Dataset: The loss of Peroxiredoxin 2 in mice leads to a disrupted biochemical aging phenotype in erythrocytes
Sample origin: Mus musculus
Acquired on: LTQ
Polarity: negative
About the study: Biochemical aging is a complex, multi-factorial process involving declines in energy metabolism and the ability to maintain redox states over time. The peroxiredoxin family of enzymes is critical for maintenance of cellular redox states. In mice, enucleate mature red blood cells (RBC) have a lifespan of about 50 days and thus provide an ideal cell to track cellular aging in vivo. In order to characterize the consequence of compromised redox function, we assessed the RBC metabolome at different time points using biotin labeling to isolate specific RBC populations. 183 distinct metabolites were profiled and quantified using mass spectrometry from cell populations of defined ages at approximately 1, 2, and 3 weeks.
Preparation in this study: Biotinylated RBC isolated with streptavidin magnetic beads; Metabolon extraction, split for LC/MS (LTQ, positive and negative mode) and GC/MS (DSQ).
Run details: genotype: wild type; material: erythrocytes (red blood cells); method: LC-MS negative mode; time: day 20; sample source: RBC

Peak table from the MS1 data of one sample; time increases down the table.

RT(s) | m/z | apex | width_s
329 | 584.1 | 1.4e4 | 3
329 | 720.6 | 1.2e4 | 6
329 | 212.1 | 1.1e4 | 12
329 | 477.4 | 1.1e4 | 5
329 | 721.6 | 1.0e4 | 8
329 | 485.0 | 9.3e3 | 2
329 | 728.6 | 8.9e3 | 4
329 | 464.5 | 8.6e3 | 8
329 | 775.7 | 7.7e3 | 5
329 | 889.2 | 7.6e3 | 6
329 | 202.2 | 7.1e3 | 12
329 | 322.3 | 6.7e3 | 6
329 | 763.4 | 6.4e3 | 8
329 | 532.5 | 4.7e3 | 5
329 | 826.1 | 4.2e3 | 4
330 | 231.2 | 1.2e4 | 7
330 | 491.3 | 1.1e4 | 2
330 | 448.5 | 9.3e3 | 8
330 | 849.0 | 8.7e3 | 4
330 | 606.6 | 7.3e3 | 7
330 | 368.3 | 6.6e3 | 4
330 | 422.4 | 6.5e3 | 4
330 | 486.5 | 5.5e3 | 6
330 | 196.1 | 5.3e3 | 7
330 | 521.6 | 4.9e3 | 7
330 | 672.4 | 4.7e3 | 3
330 | 398.7 | 1.6e4 | 3
330 | 591.4 | 1.1e4 | 2
330 | 383.4 | 1.0e4 | 10
330 | 377.5 | 8.6e3 | 6
330 | 636.0 | 7.9e3 | 2
330 | 613.5 | 7.6e3 | 2
330 | 661.7 | 7.1e3 | 4
330 | 142.1 | 5.2e3 | 4
330 | 681.7 | 5.0e3 | 3
330 | 393.6 | 4.7e3 | 2
330 | 827.5 | 3.9e3 | 7
330 | 615.2 | 3.0e3 | 5
331 | 761.6 | 1.4e4 | 8
331 | 397.3 | 1.2e4 | 3
331 | 461.4 | 1.1e4 | 7
331 | 535.6 | 9.3e3 | 1
331 | 386.6 | 9.3e3 | 4
331 | 536.5 | 9.1e3 | 2
331 | 193.2 | 9.0e3 | 3
331 | 709.3 | 8.9e3 | 3
331 | 385.4 | 7.7e3 | 3
331 | 693.4 | 7.5e3 | 11
331 | 688.6 | 7.0e3 | 2
331 | 680.8 | 6.8e3 | 10
331 | 194.3 | 6.1e3 | 5
331 | 871.5 | 5.2e3 | 4
331 | 539.4 | 5.2e3 | 12
331 | 689.2 | 5.0e3 | 3
331 | 633.1 | 1.2e4 | 1
331 | 644.6 | 9.3e3 | 3
331 | 628.1 | 8.9e3 | 3
331 | 244.2 | 8.4e3 | 4
331 | 415.5 | 5.4e3 | 4
331 | 579.7 | 4.0e3 | 5
331 | 463.4 | 9.8e3 | 7
331 | 375.3 | 9.4e3 | 19
331 | 555.5 | 7.4e3 | 3
331 | 128.2 | 5.9e3 | 10
331 | 470.1 | 5.5e3 | 3
331 | 608.6 | 5.3e3 | 8
331 | 588.7 | 4.7e3 | 3
331 | 468.4 | 4.4e3 | 3
332 | 794.6 | 9.9e3 | 2
332 | 618.7 | 8.6e3 | 2
332 | 428.7 | 8.1e3 | 3
332 | 593.7 | 6.4e3 | 5
332 | 668.6 | 5.3e3 | 3
332 | 495.4 | 4.8e3 | 4
332 | 685.2 | 4.6e3 | 3
332 | 499.2 | 4.5e3 | 4
332 | 263.2 | 4.4e3 | 3
332 | 236.2 | 4.1e3 | 2
332 | 850.8 | 3.5e3 | 4
332 | 395.4 | 1.3e4 | 5
332 | 692.6 | 1.2e4 | 10
332 | 460.5 | 9.5e3 | 11
332 | 633.7 | 8.4e3 | 10
332 | 111.1 | 8.0e3 | 2
332 | 682.5 | 6.1e3 | 10
332 | 160.2 | 5.6e3 | 5
332 | 880.5 | 4.7e3 | 8
332 | 674.7 | 4.6e3 | 5
332 | 260.1 | 4.5e3 | 5
332 | 849.4 | 4.5e3 | 5
333 | 620.0 | 1.2e4 | 2
333 | 401.1 | 9.1e3 | 6
333 | 654.1 | 7.8e3 | 3
333 | 691.8 | 6.6e3 | 6
333 | 594.4 | 6.0e3 | 4
333 | 604.4 | 3.9e3 | 3
333 | 503.5 | 3.4e3 | 2
333 | 881.9 | 1.5e4 | 5
333 | 660.7 | 1.4e4 | 9
333 | 506.2 | 1.1e4 | 3
333 | 400.1 | 1.0e4 | 3
333 | 420.8 | 8.8e3 | 3
333 | 645.5 | 8.3e3 | 4
333 | 443.1 | 6.5e3 | 2
333 | 710.4 | 4.5e3 | 3
333 | 327.2 | 1.0e4 | 3
333 | 649.7 | 1.0e4 | 6
333 | 120.2 | 9.9e3 | 7
333 | 638.4 | 8.3e3 | 5
333 | 666.3 | 8.1e3 | 5
333 | 508.0 | 6.9e3 | 4
333 | 370.5 | 6.2e3 | 4
333 | 821.3 | 5.8e3 | 3
334 | 392.6 | 1.5e4 | 10
334 | 868.1 | 1.3e4 | 4
334 | 505.4 | 1.1e4 | 7
334 | 117.2 | 1.0e4 | 6
334 | 209.2 | 1.0e4 | 7
334 | 384.6 | 8.5e3 | 3
334 | 667.3 | 7.3e3 | 3
334 | 154.2 | 7.2e3 | 7
334 | 595.3 | 6.9e3 | 7
334 | 784.5 | 6.5e3 | 5
334 | 462.4 | 6.1e3 | 7
334 | 368.5 | 5.9e3 | 2
334 | 689.7 | 5.5e3 | 2
334 | 485.2 | 5.3e3 | 5
334 | 224.4 | 5.2e3 | 8
334 | 342.3 | 4.8e3 | 6
334 | 804.5 | 3.5e3 | 3
334 | 459.4 | 1.4e4 | 8
334 | 208.2 | 1.3e4 | 7
334 | 525.3 | 1.2e4 | 2
334 | 535.1 | 1.1e4 | 2
334 | 686.2 | 5.0e3 | 6
334 | 388.2 | 3.7e3 | 2
334 | 752.4 | 2.9e3 | 3
334 | 845.5 | 1.6e4 | 3
334 | 313.4 | 1.3e4 | 5
334 | 740.5 | 1.2e4 | 3
334 | 707.4 | 7.7e3 | 3
334 | 450.5 | 7.5e3 | 3
334 | 678.2 | 7.2e3 | 6
334 | 691.2 | 6.9e3 | 5
334 | 643.3 | 6.2e3 | 3
334 | 919.8 | 5.0e3 | 3
334 | 466.8 | 5.0e3 | 6
335 | 869.6 | 1.3e4 | 4
335 | 132.2 | 1.1e4 | 4
335 | 817.7 | 9.9e3 | 4
335 | 878.4 | 7.9e3 | 3
335 | 690.4 | 7.2e3 | 6
335 | 776.6 | 6.3e3 | 3
335 | 803.5 | 4.3e3 | 4
335 | 441.4 | 1.4e4 | 3
335 | 415.4 | 1.4e4 | 6
335 | 773.6 | 8.3e3 | 3
335 | 391.6 | 8.0e3 | 2
335 | 679.2 | 6.0e3 | 3
335 | 217.2 | 5.4e3 | 6
335 | 275.1 | 4.0e3 | 4
335 | 553.2 | 3.9e3 | 2
335 | 290.2 | 3.5e3 | 3
336 | 857.0 | 1.6e4 | 4
336 | 791.6 | 1.6e4 | 3
336 | 863.2 | 1.5e4 | 3
336 | 645.8 | 1.4e4 | 5
336 | 870.2 | 1.3e4 | 3
336 | 731.5 | 1.1e4 | 4
336 | 400.6 | 1.0e4 | 5
336 | 479.5 | 9.9e3 | 4
336 | 371.1 | 9.9e3 | 3
336 | 721.1 | 8.6e3 | 4
336 | 794.7 | 7.8e3 | 5
336 | 116.2 | 6.6e3 | 17
336 | 779.4 | 6.0e3 | 3
336 | 226.2 | 4.1e3 | 3
336 | 823.7 | 3.9e3 | 4
336 | 394.3 | 1.7e4 | 2
336 | 433.3 | 1.5e4 | 3
336 | 201.2 | 1.3e4 | 3
336 | 826.3 | 1.0e4 | 4
336 | 326.4 | 9.7e3 | 5
336 | 878.7 | 9.2e3 | 7
336 | 386.3 | 8.8e3 | 6
336 | 287.4 | 7.1e3 | 5
336 | 401.9 | 6.6e3 | 3
336 | 556.0 | 6.1e3 | 3
336 | 220.2 | 5.5e3 | 2
336 | 203.1 | 5.0e3 | 13
336 | 118.3 | 4.5e3 | 7
336 | 742.6 | 1.7e4 | 5
336 | 722.2 | 1.2e4 | 4
336 | 410.5 | 1.2e4 | 2
336 | 259.3 | 1.0e4 | 4
336 | 413.3 | 9.6e3 | 4
336 | 528.3 | 7.8e3 | 2
336 | 572.4 | 7.7e3 | 3
336 | 545.5 | 7.5e3 | 4
336 | 422.4 | 7.1e3 | 3
